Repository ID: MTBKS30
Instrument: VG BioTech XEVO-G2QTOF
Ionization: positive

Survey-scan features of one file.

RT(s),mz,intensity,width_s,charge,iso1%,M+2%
780,234.951,2.5e2,12,-,-,-
780,127.971,2.1e2,8,-,-,-
780,111.523,2.0e2,9,-,-,-
780,158.989,1.8e2,6,-,-,-
780,152.993,1.8e2,5,-,-,-
780,149.930,1.4e2,14,-,-,-
781,140.992,1.6e2,6,-,-,-
782,181.978,2.2e2,9,-,-,-
782,169.963,2.2e2,8,-,-,-
782,90.007,2.0e2,8,-,-,-
782,145.954,1.4e2,4,-,-,-
784,199.991,5.3e2,6,-,-,-
784,98.512,4.5e2,5,-,-,-
785,180.986,2.3e2,8,-,-,-
785,140.949,2.1e2,8,-,-,-
785,186.977,2.0e2,11,-,-,-
785,140.998,1.9e2,5,-,-,-
786,111.985,2.1e2,8,-,-,-
786,149.957,1.3e2,11,-,-,-
786,210.937,1.2e2,6,-,-,-
787,159.961,2.3e2,4,-,-,-
787,147.970,2.3e2,15,-,-,-
787,170.467,1.4e2,8,-,-,-
787,156.964,4.0e2,10,-,-,-
787,275.889,1.9e2,5,-,-,-
787,137.987,1.5e2,7,-,-,-
788,154.966,5.0e2,15,-,-,-
788,202.952,3.1e2,16,-,-,-
788,180.992,2.0e2,13,-,-,-
788,111.970,1.6e2,8,-,-,-
789,199.987,5.6e2,16,-,-,-
789,156.967,4.5e2,21,-,-,-
789,169.967,3.3e2,4,-,-,-
789,147.931,1.4e2,5,-,-,-
789,304.890,1.2e2,7,-,-,-
789,188.955,1.2e2,5,-,-,-
790,238.929,1.6e2,13,-,-,-
790,148.976,1.4e2,3,-,-,-
790,144.985,1.3e2,7,-,-,-
790,186.980,3.5e2,9,-,-,-
790,172.956,1.8e2,12,-,-,-
790,276.893,1.3e2,6,-,-,-
790,188.960,1.2e2,8,-,-,-
790,155.972,1.2e2,6,-,-,-
792,182.962,4.8e2,6,-,-,-
792,303.881,1.9e2,14,-,-,-
793,125.962,2.4e2,13,-,-,-
793,210.924,1.7e2,7,-,-,-
793,174.954,1.6e2,16,-,-,-
793,208.942,1.5e2,11,-,-,-
794,131.929,1.7e2,10,-,-,-
794,184.963,1.6e2,5,-,-,-
794,143.960,4.2e2,8,-,-,-
794,96.961,4.0e2,16,-,-,-
794,183.992,1.9e2,3,-,-,-
794,200.993,1.2e2,9,-,-,-
795,199.989,3.9e2,4,-,-,-
795,112.956,2.2e2,4,-,-,-
795,140.996,1.8e2,8,-,-,-
795,193.930,3.0e2,10,-,-,-
796,184.985,6.0e2,22,-,-,-
796,131.933,1.2e2,5,-,-,-
797,236.940,2.0e2,14,-,-,-
797,131.966,2.0e2,14,-,-,-
797,275.893,1.4e2,7,-,-,-
797,145.928,3.7e2,4,-,-,-
797,128.971,2.5e2,9,-,-,-
798,156.965,4.8e2,11,-,-,-
798,241.883,2.7e2,19,-,-,-
798,172.978,1.5e2,8,-,-,-
798,114.971,1.5e2,11,-,-,-
800,160.967,1.3e2,6,-,-,-
800,130.006,2.2e2,5,-,-,-
800,241.889,1.7e2,5,-,-,-
801,258.886,3.7e2,23,-,-,-
801,112.016,2.2e2,5,-,-,-
801,161.967,1.6e2,6,-,-,-
801,154.990,3.8e2,2,-,-,-
801,275.887,1.7e2,6,-,-,-
801,136.954,1.6e2,16,-,-,-
802,112.955,2.1e2,6,-,-,-
802,111.988,1.4e2,3,-,-,-
802,183.989,2.0e2,13,-,-,-
803,139.965,5.0e2,14,-,-,-
804,182.962,3.6e2,21,-,-,-
804,153.958,1.3e2,3,-,-,-
805,187.962,2.7e2,6,-,-,-
805,169.977,3.1e2,5,-,-,-
805,145.954,2.6e2,6,-,-,-
805,148.978,1.6e2,5,-,-,-
805,114.969,1.4e2,6,-,-,-
806,241.885,1.5e2,7,-,-,-
808,171.991,2.5e2,12,-,-,-
808,131.968,1.4e2,5,-,-,-
808,154.991,2.2e2,5,-,-,-
808,149.935,1.3e2,9,-,-,-
809,97.969,5.7e2,22,-,-,-
809,193.927,1.5e2,6,-,-,-
810,190.959,1.3e2,3,-,-,-
810,263.866,1.8e2,13,-,-,-
811,156.964,4.0e2,2,-,-,-
811,154.967,2.4e2,3,-,-,-
811,184.961,2.0e2,8,-,-,-
811,184.984,4.4e2,5,-,-,-
811,183.984,1.7e2,9,-,-,-
812,140.994,2.4e2,5,-,-,-
812,114.967,2.2e2,6,-,-,-
812,131.972,1.6e2,2,-,-,-
812,172.976,1.4e2,4,-,-,-
812,131.929,1.2e2,3,-,-,-
813,142.961,5.3e2,11,-,-,-
813,258.890,2.9e2,5,-,-,-
813,89.507,1.8e2,3,-,-,-
813,186.982,1.6e2,3,-,-,-
813,149.936,1.3e2,1,-,-,-
814,145.954,2.4e2,7,-,-,-
814,156.967,2.2e2,7,-,-,-
814,238.929,1.6e2,5,-,-,-
814,169.977,1.5e2,5,-,-,-
814,139.962,5.6e2,15,-,-,-
814,100.931,1.5e2,9,-,-,-
816,193.927,1.8e2,4,-,-,-
816,136.950,2.5e2,11,-,-,-
816,161.971,1.8e2,17,-,-,-
816,131.964,1.4e2,4,-,-,-
817,117.934,4.6e2,21,-,-,-
817,149.933,1.5e2,3,-,-,-
817,184.982,2.9e2,4,-,-,-
817,199.981,1.6e2,4,-,-,-
817,275.891,1.3e2,3,-,-,-
818,142.961,5.6e2,8,-,-,-
818,186.980,2.6e2,2,-,-,-
818,172.978,2.0e2,1,-,-,-
818,114.972,1.4e2,3,-,-,-
818,258.894,1.2e2,5,-,-,-
818,96.960,2.2e2,9,-,-,-
818,116.949,1.8e2,4,-,-,-
819,164.948,3.5e2,4,-,-,-
819,145.952,2.2e2,2,-,-,-
819,187.957,2.1e2,2,-,-,-
819,246.864,1.8e2,3,-,-,-
819,171.994,1.5e2,5,-,-,-
819,140.995,1.3e2,2,-,-,-
820,100.934,1.8e2,8,-,-,-
820,154.969,2.3e2,2,-,-,-
821,187.969,1.2e2,3,-,-,-
821,154.987,1.5e2,2,-,-,-
821,241.889,1.4e2,4,-,-,-
821,128.968,1.2e2,4,-,-,-
822,183.986,1.2e2,10,-,-,-
822,111.966,1.5e2,6,-,-,-
823,102.013,1.5e2,5,-,-,-
823,263.860,1.2e2,5,-,-,-
823,154.964,2.2e2,3,-,-,-
825,183.965,1.2e2,4,-,-,-
825,100.931,1.8e2,9,-,-,-
825,241.883,1.5e2,4,-,-,-
826,107.950,4.7e2,12,-,-,-
826,184.985,3.5e2,12,-,-,-
826,182.964,2.4e2,3,-,-,-
826,140.995,1.4e2,18,-,-,-
826,147.931,1.3e2,2,-,-,-
826,154.967,3.0e2,3,-,-,-
826,128.973,1.2e2,5,-,-,-
826,235.875,1.3e2,5,-,-,-
827,164.948,3.0e2,11,-,-,-
827,182.958,1.6e2,9,-,-,-
827,184.957,1.2e2,3,-,-,-
827,114.965,1.2e2,4,-,-,-
828,106.991,1.4e2,3,-,-,-
828,145.957,1.2e2,3,-,-,-
828,136.952,5.4e2,9,-,-,-
828,158.005,2.2e2,7,-,-,-
828,89.942,1.4e2,3,-,-,-
828,223.064,1.4e2,3,-,-,-
828,186.981,1.9e2,4,-,-,-
829,191.935,1.4e2,2,-,-,-
829,235.870,1.2e2,2,-,-,-
829,172.979,1.2e2,3,-,-,-
830,156.964,2.0e2,2,-,-,-
831,161.965,1.9e2,7,-,-,-
831,154.992,1.2e2,6,-,-,-
831,193.926,1.5e2,6,-,-,-
831,146.954,1.2e2,4,-,-,-
832,171.991,1.3e2,7,-,-,-
833,263.862,1.5e2,5,-,-,-
834,187.967,2.2e2,5,-,-,-
834,297.086,1.2e2,2,-,-,-
835,142.961,5.9e2,7,-,-,-
835,158.002,2.3e2,5,-,-,-
835,258.885,1.7e2,6,-,-,-
836,107.951,4.1e2,7,-,-,-
836,142.956,3.2e2,4,-,-,-
837,164.946,3.2e2,7,-,-,-
837,100.934,1.8e2,4,-,-,-
837,263.867,1.7e2,3,-,-,-
837,139.988,1.2e2,2,-,-,-
837,145.951,2.2e2,2,-,-,-
837,154.969,1.9e2,3,-,-,-
837,133.950,1.3e2,2,-,-,-
